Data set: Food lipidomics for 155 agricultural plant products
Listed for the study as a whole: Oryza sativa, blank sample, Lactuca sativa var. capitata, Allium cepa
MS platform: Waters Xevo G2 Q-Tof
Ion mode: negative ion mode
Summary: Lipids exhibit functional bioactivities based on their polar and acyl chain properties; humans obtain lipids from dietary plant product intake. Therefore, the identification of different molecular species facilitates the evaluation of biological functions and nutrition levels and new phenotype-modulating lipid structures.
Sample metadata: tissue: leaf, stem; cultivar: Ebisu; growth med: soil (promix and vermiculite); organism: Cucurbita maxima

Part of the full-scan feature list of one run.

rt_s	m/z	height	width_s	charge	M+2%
264	845.557	5.4e2	10	-	-
264	669.445	5.3e2	7	-	-
265	688.485	2.3e2	6	-	-
266	972.510	3.2e2	11	-	-
267	1006.481	3.3e2	8	-	-
268	803.574	5.9e2	6	-	-
268	996.514	5.4e2	5	-	-
268	975.526	4.8e2	6	-	-
268	1086.368	3.1e2	5	-	-
268	1016.542	3.0e2	10	-	-
270	221.839	5.1e2	6	-	-
270	1093.383	4.4e2	6	1	-
270	1035.534	3.2e2	7	-	-
271	995.523	7.9e2	8	-	-
271	1017.551	6.2e2	6	-	-
271	1009.531	4.0e2	5	-	-
272	939.548	5.0e2	4	-	-
272	977.520	3.2e2	9	-	-
272	997.506	2.8e2	8	-	-
272	884.645	2.8e2	5	-	-
273	740.518	5.2e2	11	-	-
273	794.545	5.0e2	7	-	-
273	144.879	3.7e2	8	-	-
273	713.494	2.8e2	6	-	-
273	976.528	2.2e2	6	-	-
274	770.567	5.4e2	8	1	-
274	142.886	4.0e2	6	-	-
274	824.539	3.6e2	7	-	-
274	819.525	3.3e2	10	-	-
274	696.461	2.4e2	7	-	-
274	137.007	2.2e2	11	-	-
274	106.042	2.0e2	10	-	-
275	1005.621	7.6e2	2	-	-
276	584.523	6.5e2	4	1	-
276	882.550	6.2e2	7	-	-
276	812.549	4.1e2	10	-	-
276	741.542	2.1e2	9	-	-
277	851.588	5.2e2	6	-	-
277	846.603	2.6e2	3	-	-
277	833.591	6.5e2	4	-	-
277	671.466	5.8e2	13	-	-
277	712.486	2.8e2	3	-	-
277	721.520	2.2e2	4	-	-
278	715.523	4.8e2	3	-	-
278	898.579	4.7e2	7	1	-
278	162.838	4.2e2	4	-	-
278	883.560	3.1e2	3	-	-
278	320.711	2.2e2	5	-	-
278	944.562	2.1e2	7	-	-
279	768.556	7.6e2	4	-	-
279	425.402	5.8e2	4	-	-
279	747.507	2.2e2	2	-	-
279	136.050	2.0e2	6	-	-
279	869.597	3.5e2	7	-	-
279	778.573	3.2e2	3	-	-
279	814.560	3.1e2	3	-	-
279	860.597	2.0e2	6	-	-
280	844.608	5.2e2	6	-	-
280	935.502	4.6e2	4	1	-
280	980.523	2.2e2	5	-	-
280	571.506	6.0e2	4	-	-
280	100.933	3.9e2	7	-	-
281	1013.556	4.4e2	6	-	-
282	981.528	5.6e2	4	-	-
282	1007.515	2.9e2	5	-	-
282	1022.522	4.7e2	5	-	-
282	1020.510	4.7e2	4	-	-
282	1045.541	3.9e2	6	-	-
282	1017.547	3.7e2	6	-	-
282	1037.557	2.8e2	7	-	-
282	982.517	2.3e2	7	-	-
282	322.718	2.1e2	5	-	-
282	1042.552	2.1e2	4	-	-
283	971.504	7.2e2	6	-	-
283	1012.532	6.8e2	6	-	-
283	975.521	4.9e2	3	-	-
283	1027.529	3.5e2	4	-	-
284	994.689	7.9e2	4	-	-
284	691.430	7.5e2	4	-	-
284	996.551	5.7e2	4	-	-
284	994.510	5.6e2	5	-	-
284	219.846	4.7e2	8	-	-
284	1010.520	3.7e2	10	-	-
284	803.575	3.3e2	7	-	-
284	957.518	2.8e2	7	-	-
285	995.708	4.2e2	5	-	-
285	1006.514	3.6e2	7	-	-
285	961.713	2.4e2	6	-	-
286	960.697	6.4e2	6	-	-
286	100.931	4.6e2	5	-	-
286	819.557	3.8e2	6	-	-
286	818.572	3.3e2	6	-	-
286	144.881	5.9e2	6	-	-
286	1009.507	4.4e2	4	-	-
286	822.562	3.8e2	5	-	-
286	890.661	3.0e2	5	-	-
286	819.571	3.0e2	5	-	-
287	817.548	5.9e2	6	-	-
287	898.671	5.8e2	5	-	-
287	693.447	3.9e2	10	-	-
289	903.653	5.0e2	4	-	-
289	802.555	6.4e2	8	-	-
289	485.284	4.7e2	7	-	-
289	844.600	4.6e2	8	-	-
289	137.008	3.0e2	3	-	-
291	795.565	3.3e2	3	-	-
291	919.648	2.1e2	6	-	-
291	691.421	6.0e2	2	-	-
291	804.568	5.9e2	2	-	-
291	826.556	3.0e2	3	-	-
291	847.584	2.9e2	5	-	-
291	806.581	2.1e2	3	-	-
291	670.460	6.2e2	2	-	-
291	908.562	4.6e2	6	-	-
291	954.538	4.2e2	2	-	-
291	458.431	3.6e2	8	-	-
291	219.848	3.4e2	2	-	-
291	882.550	3.4e2	8	-	-
291	812.549	2.6e2	2	-	-
291	976.629	2.2e2	6	-	-
291	109.043	8.2e2	3	-	-
291	669.456	7.2e2	10	-	-
291	929.650	5.9e2	2	-	-
291	100.936	4.5e2	4	-	-
291	873.605	4.0e2	3	-	-
291	1017.674	3.0e2	3	-	-
291	820.543	2.9e2	2	-	-
291	818.549	2.7e2	3	-	-
291	900.573	2.7e2	2	-	-
291	849.580	2.1e2	13	-	-
292	671.461	7.8e2	5	-	-
292	691.433	5.7e2	1	-	-
292	931.552	2.0e2	2	-	-
292	195.812	7.6e2	2	-	-
292	896.594	6.1e2	2	-	-
292	797.598	2.6e2	3	-	-
292	884.623	2.1e2	2	-	-
292	849.580	2.1e2	13	-	-
292	790.525	2.0e2	2	-	-
293	801.549	6.2e2	11	-	-
293	458.444	4.1e2	9	-	-
293	939.555	2.7e2	3	-	-
293	947.585	2.4e2	2	-	-
293	770.574	2.0e2	2	-	-
293	927.632	5.4e2	3	-	-
293	846.590	5.4e2	2	-	-
293	761.628	5.0e2	2	-	-
293	975.562	2.8e2	2	1	-
293	898.581	2.2e2	3	-	-
293	134.035	2.0e2	5	-	-
293	940.540	6.9e2	2	-	-
293	929.607	2.4e2	2	-	-
293	826.567	4.0e2	3	-	-
293	672.460	2.4e2	3	-	-
294	953.507	8.2e2	4	-	-
294	912.649	7.3e2	2	-	-
294	713.503	4.0e2	1	-	-
294	806.590	2.9e2	1	-	-
294	948.590	2.3e2	2	-	-
294	897.602	2.1e2	4	-	-
294	927.500	5.4e2	4	-	-
294	987.485	5.1e2	2	-	-
294	925.499	4.7e2	4	1	-
294	913.668	4.1e2	7	-	-
294	884.636	2.4e2	5	-	-
295	974.526	7.7e2	3	-	-
295	195.808	7.5e2	2	-	-
295	182.837	2.4e2	3	-	-
295	863.635	2.1e2	3	-	-
295	803.550	2.0e2	4	-	-
295	381.375	6.2e2	3	1	-
295	734.608	3.6e2	4	-	-
295	846.651	3.2e2	3	-	-
295	912.674	6.5e2	3	-	-
295	137.031	2.4e2	3	-	-
296	988.505	5.4e2	2	-	-
296	804.582	4.5e2	4	-	-
296	862.647	4.1e2	3	-	-
296	1011.555	4.0e2	3	-	-
296	106.038	2.6e2	4	-	-
296	823.544	5.2e2	4	-	-
296	124.050	4.4e2	3	-	-
296	822.556	3.9e2	2	-	-
296	885.549	3.3e2	2	-	-
296	1001.539	2.5e2	3	-	-
296	485.283	3.4e2	3	-	-
296	881.645	3.2e2	2	1	-
297	797.622	7.5e2	2	-	-
297	970.538	5.6e2	5	-	-
297	874.624	2.7e2	2	-	-
297	878.632	2.5e2	2	-	-
297	975.721	8.4e2	2	-	-
297	860.627	7.2e2	3	-	-
297	886.657	4.6e2	2	-	-
297	987.493	3.3e2	2	-	-
297	975.512	2.9e2	1	-	-
297	910.618	2.4e2	3	-	-
297	820.540	2.1e2	3	-	-
297	894.602	8.0e2	4	1	-
297	770.568	3.7e2	2	-	-
